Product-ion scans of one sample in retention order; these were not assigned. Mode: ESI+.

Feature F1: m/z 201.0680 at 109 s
109.027 = 740; 165.052 = 400; 166.953 = 593; 176.972 = 240; 184.973 = 1000; 196.985 = 527

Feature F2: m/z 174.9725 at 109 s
130.066 = 826; 135.102 = 1000; 145.071 = 806; 156.959 = 728; 163.073 = 864

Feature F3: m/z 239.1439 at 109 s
89.059 = 322; 133.085 = 479; 134.087 = 43; 151.096 = 57; 177.111 = 125; 195.123 = 43; 239.148 = 1000

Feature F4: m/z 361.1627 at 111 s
110.068 = 235; 149.027 = 178; 183.102 = 265; 213.009 = 178; 298.890 = 273; 302.123 = 416; 316.893 = 251; 343.192 = 219; 359.205 = 197; 361.167 = 1000

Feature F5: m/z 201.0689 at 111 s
145.955 = 91; 179.003 = 50; 184.968 = 149; 201.072 = 1000

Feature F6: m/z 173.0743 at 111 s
113.961 = 181; 115.005 = 181; 132.030 = 125; 155.072 = 210; 173.076 = 1000

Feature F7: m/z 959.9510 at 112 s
637.122 = 824; 677.968 = 769; 701.919 = 714; 706.372 = 857; 801.847 = 802; 811.648 = 748; 821.193 = 792; 825.980 = 1000; 850.807 = 736; 957.992 = 748

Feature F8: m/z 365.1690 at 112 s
117.102 = 1000; 173.135 = 497; 204.160 = 542; 235.015 = 445; 303.139 = 755; 317.092 = 484; 322.120 = 484; 324.937 = 671; 332.122 = 645; 346.149 = 477

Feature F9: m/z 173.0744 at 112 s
84.959 = 89; 115.968 = 112; 156.975 = 95; 157.075 = 96; 163.963 = 153; 173.076 = 1000

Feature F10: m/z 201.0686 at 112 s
159.970 = 85; 176.974 = 134; 184.077 = 132; 184.967 = 20; 194.987 = 84; 201.072 = 1000

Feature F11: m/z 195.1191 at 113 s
107.046 = 140; 122.946 = 154; 133.086 = 117; 135.043 = 169; 158.970 = 325; 167.116 = 198; 176.982 = 1000; 177.065 = 60; 177.973 = 181; 178.973 = 156

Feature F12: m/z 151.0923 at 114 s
89.057 = 1000; 106.987 = 119; 114.972 = 254; 135.992 = 350

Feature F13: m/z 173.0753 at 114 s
150.012 = 56; 163.024 = 120; 173.076 = 1000

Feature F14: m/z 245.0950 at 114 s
175.076 = 111; 176.117 = 80; 186.113 = 58; 203.912 = 96; 217.021 = 63; 227.933 = 62; 228.961 = 84; 245.099 = 1000

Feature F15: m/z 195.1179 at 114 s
104.078 = 144; 123.002 = 142; 140.959 = 161; 142.953 = 176; 151.093 = 148; 158.970 = 219; 176.074 = 150; 176.979 = 1000; 179.095 = 288; 195.120 = 311

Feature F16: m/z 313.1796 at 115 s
89.061 = 118; 90.065 = 151; 133.085 = 118; 151.095 = 131; 163.095 = 114; 164.099 = 135; 187.992 = 169; 188.953 = 98; 207.121 = 205; 313.184 = 1000

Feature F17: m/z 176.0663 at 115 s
99.952 = 124; 124.997 = 114; 132.044 = 95; 138.962 = 237; 138.999 = 76; 140.963 = 112; 148.972 = 98; 156.973 = 156; 158.000 = 140; 176.069 = 1000

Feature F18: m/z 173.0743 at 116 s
75.973 = 22; 150.005 = 140; 156.981 = 106; 173.078 = 1000

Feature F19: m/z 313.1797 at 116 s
75.040 = 196; 101.058 = 351; 133.083 = 347; 145.086 = 338; 157.079 = 191; 172.889 = 179; 207.119 = 209; 251.146 = 194; 294.926 = 209; 313.184 = 1000

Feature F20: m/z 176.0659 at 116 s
110.031 = 142; 125.016 = 84; 142.000 = 104; 145.018 = 96; 145.051 = 100; 147.032 = 100; 154.053 = 96; 158.004 = 190; 164.955 = 117; 176.069 = 1000

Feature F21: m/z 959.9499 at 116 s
347.053 = 175; 431.950 = 175; 480.795 = 296; 595.906 = 241; 611.201 = 177; 709.330 = 233; 837.215 = 209; 864.506 = 169; 958.010 = 302; 959.961 = 1000

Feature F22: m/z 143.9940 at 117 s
84.960 = 1000; 98.974 = 115; 143.992 = 145

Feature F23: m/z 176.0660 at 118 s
89.024 = 85; 116.980 = 146; 132.041 = 52; 140.959 = 117; 154.059 = 169; 157.979 = 189; 158.975 = 216; 159.062 = 195; 159.968 = 160; 176.070 = 1000

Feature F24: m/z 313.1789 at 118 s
119.070 = 291; 133.089 = 452; 149.059 = 436; 151.098 = 255; 207.118 = 364; 225.131 = 366; 239.142 = 293; 258.898 = 275; 277.055 = 249; 313.184 = 1000

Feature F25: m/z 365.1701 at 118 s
115.072 = 133; 117.089 = 205; 136.074 = 142; 146.970 = 122; 251.192 = 142; 303.142 = 1000; 303.297 = 121; 304.147 = 154; 347.190 = 114; 363.208 = 129

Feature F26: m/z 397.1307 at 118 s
157.087 = 45; 219.054 = 56; 307.108 = 150; 351.091 = 41; 351.131 = 1000; 352.132 = 113; 353.136 = 65; 374.850 = 54

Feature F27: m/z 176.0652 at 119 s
100.990 = 170; 110.028 = 239; 125.005 = 198; 144.861 = 101; 146.054 = 139; 154.055 = 1000; 156.980 = 157; 158.968 = 128; 162.053 = 195; 169.036 = 155

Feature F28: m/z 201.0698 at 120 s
115.940 = 632; 148.970 = 557; 156.978 = 609; 165.905 = 421; 166.957 = 782; 174.984 = 504; 183.013 = 729; 183.110 = 609; 184.974 = 1000; 197.029 = 519

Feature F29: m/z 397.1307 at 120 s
263.078 = 133; 307.111 = 113; 351.132 = 1000; 352.140 = 119

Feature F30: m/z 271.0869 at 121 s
137.063 = 102; 139.083 = 128; 157.080 = 63; 183.075 = 446; 229.080 = 1000; 230.082 = 110; 234.952 = 141; 244.054 = 73; 252.960 = 181; 253.082 = 79

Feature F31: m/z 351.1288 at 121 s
151.091 = 173; 200.140 = 164; 228.048 = 117; 255.059 = 173; 263.076 = 129; 274.899 = 134; 292.074 = 125; 307.103 = 249; 349.191 = 156; 351.131 = 1000

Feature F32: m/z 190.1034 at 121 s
84.970 = 83; 118.086 = 116; 143.886 = 99; 144.100 = 1000; 145.104 = 154; 152.953 = 189; 172.095 = 85; 172.947 = 89; 180.017 = 233; 190.106 = 502

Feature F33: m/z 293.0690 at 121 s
139.037 = 229; 139.057 = 227; 140.041 = 429; 157.076 = 192; 213.042 = 291; 246.112 = 234; 249.082 = 1000; 249.152 = 240; 291.123 = 216; 293.071 = 784

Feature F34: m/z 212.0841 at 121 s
96.994 = 353; 137.040 = 532; 162.000 = 284; 169.032 = 572; 191.076 = 547; 195.125 = 1000; 209.944 = 85

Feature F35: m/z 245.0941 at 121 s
86.094 = 1000; 169.046 = 931; 191.912 = 472

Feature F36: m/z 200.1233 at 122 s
84.958 = 48; 95.082 = 69; 112.111 = 217; 138.995 = 44; 154.122 = 1000; 155.123 = 69; 176.976 = 69; 183.117 = 45; 200.127 = 575

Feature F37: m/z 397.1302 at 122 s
208.052 = 48; 219.053 = 85; 245.070 = 73; 263.076 = 76; 289.091 = 115; 307.106 = 251; 351.130 = 1000; 352.134 = 398; 353.134 = 92; 378.936 = 52

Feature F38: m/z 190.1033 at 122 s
118.086 = 161; 129.141 = 98; 143.994 = 107; 144.101 = 1000; 162.009 = 133; 172.095 = 377

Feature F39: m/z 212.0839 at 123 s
129.097 = 214; 134.942 = 140; 169.061 = 276; 173.111 = 167; 195.139 = 278; 196.016 = 214; 212.087 = 1000

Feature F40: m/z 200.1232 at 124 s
95.085 = 244; 112.112 = 76; 154.121 = 1000; 155.123 = 64; 200.126 = 639

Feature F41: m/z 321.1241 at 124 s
91.054 = 631; 101.060 = 696; 197.129 = 963; 204.881 = 732; 222.118 = 609; 246.106 = 1000; 251.112 = 602; 269.083 = 652; 295.108 = 609; 307.190 = 631

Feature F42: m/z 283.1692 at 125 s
89.059 = 564; 133.085 = 1000; 134.090 = 66; 151.095 = 52; 177.110 = 474; 178.113 = 57; 195.120 = 124; 239.146 = 116

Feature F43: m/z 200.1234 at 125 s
95.085 = 168; 112.113 = 274; 154.122 = 1000; 155.126 = 131; 200.127 = 940

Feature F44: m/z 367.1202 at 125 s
189.045 = 81; 207.054 = 101; 233.069 = 110; 251.080 = 77; 277.095 = 123; 278.101 = 49; 321.122 = 1000; 322.123 = 120

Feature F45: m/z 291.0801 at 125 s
101.066 = 161; 123.043 = 975; 139.040 = 1000; 147.044 = 116; 157.083 = 217; 163.039 = 125; 165.053 = 634; 169.046 = 132; 181.036 = 166; 203.099 = 167

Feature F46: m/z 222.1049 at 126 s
89.059 = 119; 105.030 = 85; 116.006 = 76; 134.939 = 97; 135.024 = 108; 144.987 = 88; 202.945 = 86; 211.084 = 132; 222.106 = 1000

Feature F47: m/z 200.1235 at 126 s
95.086 = 122; 112.112 = 143; 154.122 = 1000; 155.126 = 87; 200.126 = 858

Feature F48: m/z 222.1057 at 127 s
89.058 = 595; 95.974 = 1000; 117.094 = 889; 145.104 = 468; 176.831 = 167; 179.049 = 119; 195.107 = 659; 205.018 = 778; 206.981 = 635; 220.088 = 325

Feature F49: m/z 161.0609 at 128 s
117.039 = 88; 119.002 = 25; 126.041 = 94; 128.050 = 15; 135.050 = 25; 139.050 = 251; 143.994 = 17; 145.014 = 43; 148.058 = 134; 161.063 = 1000

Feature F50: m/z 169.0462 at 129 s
115.954 = 732; 124.974 = 933; 126.027 = 624; 132.953 = 443; 147.033 = 524; 151.072 = 725; 160.988 = 1000

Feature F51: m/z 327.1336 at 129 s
193.069 = 198; 195.055 = 193; 254.987 = 106; 255.087 = 102; 283.180 = 239; 307.131 = 1000; 307.245 = 127; 308.133 = 187; 308.159 = 204; 327.137 = 189

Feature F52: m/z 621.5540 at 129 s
115.087 = 433; 161.062 = 1000; 197.048 = 324; 287.938 = 305; 313.189 = 376; 350.068 = 314; 363.944 = 348; 393.971 = 410; 426.090 = 448; 564.676 = 443

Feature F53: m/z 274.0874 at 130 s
113.023 = 316; 184.064 = 485; 185.044 = 1000; 196.998 = 267; 215.015 = 506; 233.080 = 331; 249.983 = 267; 250.939 = 304; 257.076 = 377; 257.965 = 304

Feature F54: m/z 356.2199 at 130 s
145.086 = 1000; 157.080 = 917; 163.097 = 852; 178.113 = 861; 195.123 = 787; 230.044 = 796; 274.890 = 852; 309.869 = 935; 320.893 = 852; 322.116 = 824

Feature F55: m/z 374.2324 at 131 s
120.079 = 115; 133.086 = 86; 145.086 = 108; 151.093 = 59; 171.974 = 78; 298.916 = 60; 313.187 = 118; 321.138 = 67; 357.215 = 1000; 358.217 = 158

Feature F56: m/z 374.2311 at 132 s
89.055 = 69; 101.061 = 81; 133.090 = 141; 189.111 = 60; 195.125 = 60; 251.152 = 45; 357.210 = 1000; 358.217 = 136; 359.217 = 58; 366.897 = 45

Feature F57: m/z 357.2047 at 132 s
133.083 = 188; 145.079 = 132; 163.101 = 140; 189.111 = 181; 195.121 = 110; 215.129 = 92; 239.146 = 104; 251.145 = 104; 355.284 = 113; 357.208 = 1000

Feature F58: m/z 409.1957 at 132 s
115.114 = 537; 189.056 = 562; 296.870 = 603; 319.121 = 637; 336.182 = 546; 347.162 = 1000; 349.063 = 802; 352.862 = 653; 392.028 = 876; 399.217 = 802

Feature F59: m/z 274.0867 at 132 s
113.025 = 569; 144.060 = 390; 178.116 = 427; 180.053 = 459; 184.058 = 1000; 185.039 = 394; 192.933 = 512; 235.008 = 463; 249.073 = 423; 258.152 = 476

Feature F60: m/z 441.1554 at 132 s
116.070 = 45; 246.087 = 59; 263.080 = 194; 307.105 = 188; 351.132 = 113; 395.156 = 1000; 396.161 = 214; 397.164 = 55

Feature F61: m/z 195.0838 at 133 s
133.086 = 168; 138.064 = 232; 158.922 = 200; 158.995 = 94; 173.068 = 202; 175.965 = 112; 176.978 = 334; 177.146 = 115; 177.981 = 100; 195.086 = 1000

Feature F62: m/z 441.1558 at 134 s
137.062 = 40; 203.073 = 43; 245.069 = 46; 263.081 = 83; 307.103 = 122; 333.118 = 102; 351.139 = 79; 395.159 = 1000; 396.162 = 172; 397.162 = 110

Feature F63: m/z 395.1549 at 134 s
86.097 = 169; 173.075 = 120; 204.029 = 129; 219.067 = 111; 256.050 = 133; 263.132 = 136; 307.116 = 121; 351.130 = 118; 374.880 = 147; 395.161 = 1000

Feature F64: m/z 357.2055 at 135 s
89.059 = 1000; 90.052 = 320; 133.087 = 562; 145.087 = 702; 189.121 = 491; 195.119 = 540; 207.110 = 323; 251.144 = 587; 269.155 = 388; 328.699 = 345

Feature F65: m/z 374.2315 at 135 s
89.060 = 56; 102.061 = 56; 133.087 = 111; 145.085 = 58; 189.108 = 59; 275.007 = 52; 357.175 = 71; 357.211 = 1000; 358.215 = 167; 374.228 = 81

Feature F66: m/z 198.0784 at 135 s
132.042 = 38; 138.966 = 29; 145.052 = 43; 154.053 = 125; 154.127 = 21; 161.060 = 38; 176.069 = 182; 179.990 = 30; 185.950 = 25; 198.081 = 1000

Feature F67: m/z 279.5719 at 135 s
129.988 = 177; 153.076 = 180; 185.080 = 1000; 197.081 = 231; 217.012 = 223; 232.058 = 316; 259.072 = 204; 268.069 = 426; 268.163 = 201; 277.082 = 327

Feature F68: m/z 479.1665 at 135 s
133.047 = 232; 137.081 = 200; 185.079 = 365; 194.054 = 314; 209.081 = 572; 221.079 = 286; 227.089 = 1000; 281.099 = 656; 299.119 = 240; 410.859 = 203

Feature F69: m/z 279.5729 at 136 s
87.042 = 230; 185.081 = 788; 193.984 = 228; 243.053 = 257; 251.077 = 310; 259.065 = 324; 268.070 = 973; 268.234 = 253; 275.040 = 236; 277.077 = 1000

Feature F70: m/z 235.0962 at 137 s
95.009 = 84; 154.058 = 160; 166.932 = 223; 182.068 = 189; 191.075 = 225; 214.947 = 62; 215.086 = 161; 216.933 = 182; 223.063 = 130; 235.100 = 1000

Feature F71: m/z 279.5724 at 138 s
169.046 = 91; 183.068 = 83; 187.046 = 85; 210.988 = 88; 223.058 = 219; 232.058 = 98; 237.022 = 95; 237.073 = 87; 268.068 = 1000; 277.074 = 140

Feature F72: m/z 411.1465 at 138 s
189.042 = 81; 207.053 = 61; 233.070 = 149; 251.078 = 138; 277.096 = 115; 278.093 = 41; 303.112 = 56; 321.121 = 84; 365.146 = 1000; 366.150 = 204

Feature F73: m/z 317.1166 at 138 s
170.056 = 252; 178.060 = 155; 181.086 = 244; 185.077 = 197; 194.061 = 439; 197.074 = 237; 209.078 = 1000; 227.092 = 780; 281.103 = 887; 299.111 = 181

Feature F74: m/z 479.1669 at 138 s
115.041 = 323; 185.083 = 728; 194.054 = 599; 209.078 = 1000; 227.090 = 620; 251.090 = 333; 263.091 = 300; 281.100 = 549; 365.148 = 934; 387.127 = 268

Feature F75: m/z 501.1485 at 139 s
175.086 = 247; 176.085 = 197; 262.118 = 140; 346.178 = 175; 349.174 = 216; 365.148 = 177; 394.059 = 168; 423.854 = 249; 443.169 = 136; 501.154 = 1000

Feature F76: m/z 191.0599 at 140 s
112.018 = 239; 143.994 = 358; 147.038 = 180; 158.972 = 198; 160.986 = 292; 168.057 = 464; 174.970 = 292; 178.998 = 348; 180.993 = 221; 191.061 = 1000

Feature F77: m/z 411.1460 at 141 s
189.049 = 40; 207.055 = 76; 233.067 = 210; 251.078 = 124; 277.093 = 177; 321.121 = 155; 365.148 = 1000; 366.156 = 61; 409.190 = 78

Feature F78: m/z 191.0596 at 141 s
135.077 = 163; 138.035 = 667; 143.997 = 615; 145.193 = 89; 154.933 = 585; 155.070 = 629; 159.056 = 607; 169.044 = 733; 174.992 = 1000; 178.995 = 541

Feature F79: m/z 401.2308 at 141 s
133.085 = 464; 145.086 = 179; 146.085 = 187; 177.114 = 162; 189.109 = 212; 195.122 = 253; 207.123 = 116; 251.153 = 101; 313.193 = 147; 401.236 = 1000

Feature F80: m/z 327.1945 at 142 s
89.059 = 608; 117.058 = 219; 126.054 = 268; 133.087 = 1000; 157.084 = 387; 177.109 = 634; 181.069 = 193; 193.086 = 193; 223.151 = 228; 325.251 = 200

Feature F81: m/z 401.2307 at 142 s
89.059 = 157; 133.086 = 267; 145.086 = 203; 151.093 = 81; 163.096 = 135; 177.111 = 93; 189.111 = 291; 195.124 = 207; 352.002 = 85; 401.236 = 1000

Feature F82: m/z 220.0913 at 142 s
145.086 = 42; 154.055 = 92; 176.070 = 97; 182.978 = 35; 198.084 = 279; 203.054 = 32; 207.066 = 12; 220.095 = 1000

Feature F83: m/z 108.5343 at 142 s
81.838 = 153; 98.511 = 1000

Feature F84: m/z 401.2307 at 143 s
89.058 = 358; 133.086 = 1000; 136.067 = 381; 177.113 = 700; 207.130 = 354; 209.067 = 373; 251.151 = 323; 331.135 = 358; 357.223 = 392; 384.220 = 454

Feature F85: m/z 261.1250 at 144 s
99.986 = 56; 120.080 = 41; 157.088 = 48; 191.044 = 38; 207.067 = 64; 219.064 = 60; 220.055 = 49; 237.056 = 45; 246.957 = 45; 261.128 = 1000

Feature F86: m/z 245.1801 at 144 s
86.097 = 1000; 187.025 = 179; 204.978 = 194; 211.136 = 69; 222.959 = 208; 223.043 = 257

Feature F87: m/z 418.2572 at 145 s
89.059 = 94; 101.057 = 135; 145.085 = 147; 177.114 = 142; 240.930 = 82; 305.052 = 86; 373.858 = 84; 401.237 = 1000; 402.237 = 237; 418.261 = 84

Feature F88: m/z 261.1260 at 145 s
225.123 = 36; 231.185 = 54; 233.034 = 57; 236.297 = 15; 237.266 = 41; 237.852 = 13; 243.055 = 61; 261.129 = 1000

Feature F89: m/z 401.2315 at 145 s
132.101 = 579; 208.087 = 622; 221.134 = 643; 239.153 = 1000; 254.167 = 622; 303.058 = 579; 323.188 = 657; 346.814 = 593; 354.895 = 564; 369.889 = 622

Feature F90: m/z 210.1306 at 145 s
98.061 = 662; 138.063 = 529; 172.062 = 401; 175.096 = 817; 183.014 = 529; 187.119 = 634; 192.127 = 965; 192.993 = 148; 193.130 = 1000; 204.125 = 585

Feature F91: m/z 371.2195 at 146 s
89.060 = 392; 133.085 = 1000; 177.110 = 685; 178.116 = 60; 195.125 = 47; 221.138 = 179; 239.143 = 61; 265.163 = 135; 283.173 = 141; 327.202 = 112

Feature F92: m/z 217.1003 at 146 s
139.006 = 124; 141.005 = 54; 157.039 = 108; 191.056 = 70; 193.063 = 104; 194.950 = 69; 211.012 = 72; 217.102 = 1000

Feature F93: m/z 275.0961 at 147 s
130.064 = 118; 159.091 = 314; 168.077 = 131; 184.073 = 306; 185.056 = 80; 200.059 = 80; 202.086 = 1000; 214.091 = 123; 231.108 = 100; 234.953 = 143

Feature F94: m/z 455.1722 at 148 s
189.041 = 82; 207.049 = 46; 233.071 = 135; 251.082 = 77; 277.095 = 97; 278.095 = 63; 321.123 = 44; 365.143 = 107; 409.173 = 1000; 410.175 = 208

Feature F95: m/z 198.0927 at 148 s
95.084 = 545; 131.064 = 524; 140.042 = 651; 149.036 = 444; 153.071 = 1000; 154.072 = 608; 175.057 = 667; 175.085 = 508; 191.075 = 444; 193.067 = 979

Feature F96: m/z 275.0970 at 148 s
159.089 = 302; 168.076 = 236; 184.076 = 275; 192.057 = 187; 198.933 = 223; 202.086 = 1000; 214.126 = 186; 227.962 = 230; 257.033 = 219; 259.081 = 200

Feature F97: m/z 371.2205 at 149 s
89.059 = 409; 133.085 = 1000; 134.089 = 53; 177.112 = 604; 178.115 = 56; 221.137 = 149; 239.148 = 41; 265.162 = 50; 283.174 = 105; 327.200 = 109

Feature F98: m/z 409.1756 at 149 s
250.068 = 387; 251.100 = 424; 277.172 = 439; 286.876 = 514; 349.184 = 788; 359.235 = 481; 366.212 = 396; 382.069 = 486; 394.215 = 420; 407.187 = 1000

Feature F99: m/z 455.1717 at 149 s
189.042 = 105; 233.069 = 144; 251.079 = 79; 277.093 = 147; 365.146 = 88; 409.173 = 1000; 410.178 = 311

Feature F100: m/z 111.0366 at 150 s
79.020 = 1000; 80.020 = 683; 89.941 = 408

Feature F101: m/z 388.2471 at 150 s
89.058 = 46; 133.086 = 211; 177.112 = 181; 283.180 = 88; 327.201 = 60; 371.227 = 1000; 372.230 = 180; 373.232 = 50; 388.252 = 292

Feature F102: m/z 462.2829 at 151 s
133.085 = 427; 145.088 = 241; 177.109 = 125; 206.044 = 122; 271.105 = 144; 372.886 = 118; 445.267 = 1000; 446.206 = 119; 446.264 = 178; 462.288 = 263

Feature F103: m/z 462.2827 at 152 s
145.084 = 223; 313.181 = 233; 355.037 = 217; 374.828 = 337; 426.847 = 195; 428.848 = 253; 445.260 = 1000; 446.232 = 293; 460.235 = 183; 462.277 = 199

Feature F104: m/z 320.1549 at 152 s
107.059 = 815; 185.056 = 739; 186.076 = 1000; 204.023 = 706; 226.885 = 941; 264.899 = 680; 269.992 = 689; 301.017 = 840; 302.149 = 891; 306.095 = 798

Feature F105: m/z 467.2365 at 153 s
175.071 = 781; 215.134 = 756; 251.075 = 1000; 255.057 = 813; 318.852 = 781; 368.877 = 797; 369.384 = 813; 423.214 = 838; 433.135 = 878; 465.222 = 853

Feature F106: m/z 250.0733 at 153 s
98.974 = 139; 107.049 = 342; 184.056 = 244; 193.061 = 372; 202.066 = 107; 219.014 = 221; 221.047 = 194; 237.025 = 183; 239.059 = 130; 250.077 = 1000

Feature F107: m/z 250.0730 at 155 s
97.027 = 221; 107.048 = 1000; 115.039 = 215; 172.056 = 189; 177.008 = 245; 184.053 = 470; 193.061 = 623; 201.008 = 476; 219.021 = 218; 242.079 = 142

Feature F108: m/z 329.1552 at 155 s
107.047 = 436; 108.055 = 214; 149.095 = 734; 197.094 = 331; 215.105 = 307; 227.105 = 994; 233.117 = 281; 269.131 = 1000; 275.124 = 225; 327.230 = 239

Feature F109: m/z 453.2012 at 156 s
224.063 = 227; 309.114 = 202; 338.655 = 179; 360.248 = 204; 401.214 = 200; 413.259 = 162; 417.021 = 187; 450.223 = 168; 451.165 = 259; 451.213 = 1000

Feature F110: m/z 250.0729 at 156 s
107.052 = 193; 123.091 = 205; 186.012 = 151; 191.102 = 1000; 192.107 = 193; 193.061 = 341; 194.918 = 154; 207.057 = 149; 230.936 = 143; 231.019 = 189

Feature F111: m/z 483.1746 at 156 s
137.058 = 436; 163.075 = 326; 278.193 = 247; 297.114 = 504; 315.120 = 1000; 365.826 = 280; 367.088 = 224; 387.738 = 240; 452.181 = 264; 480.954 = 240

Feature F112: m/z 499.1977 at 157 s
137.061 = 115; 189.045 = 110; 233.067 = 130; 251.079 = 162; 271.095 = 261; 277.093 = 184; 365.150 = 103; 409.172 = 141; 453.200 = 1000; 454.202 = 357

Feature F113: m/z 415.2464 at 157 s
89.061 = 200; 133.085 = 485; 177.111 = 290; 178.114 = 69; 221.139 = 103; 325.014 = 68; 327.200 = 147; 371.232 = 67; 398.178 = 70; 415.252 = 1000

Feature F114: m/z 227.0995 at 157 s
85.034 = 83; 113.029 = 179; 135.051 = 140; 136.038 = 81; 143.116 = 107; 161.065 = 100; 163.026 = 75; 204.943 = 77; 205.095 = 114; 227.103 = 1000

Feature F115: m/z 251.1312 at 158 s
191.104 = 1000; 191.197 = 40; 192.106 = 65; 210.947 = 54; 234.948 = 299; 251.135 = 199

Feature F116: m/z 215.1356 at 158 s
137.980 = 113; 172.129 = 861; 178.934 = 503; 180.950 = 1000; 185.048 = 704; 189.092 = 402

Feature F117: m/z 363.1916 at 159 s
99.043 = 109; 217.132 = 73; 228.061 = 96; 231.090 = 75; 235.061 = 77; 251.061 = 72; 279.050 = 80; 328.063 = 80; 361.235 = 74; 363.195 = 1000

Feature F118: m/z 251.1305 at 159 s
170.017 = 305; 173.934 = 333; 186.951 = 282; 191.099 = 441; 192.108 = 302; 214.926 = 302; 216.928 = 257; 223.081 = 324; 234.951 = 1000; 235.045 = 257

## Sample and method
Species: Homo sapiens
Mass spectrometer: maXis
Preparation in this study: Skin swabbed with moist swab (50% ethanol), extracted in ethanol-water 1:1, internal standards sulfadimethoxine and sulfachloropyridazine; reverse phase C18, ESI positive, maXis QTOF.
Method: C18 reverse phase, ESI positive, maXis
Extract: ethanol-water 1:1
Clinical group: healthy
Material: facial skin swab
Data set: Shiseido skin samples
Keywords: skin, beauty products
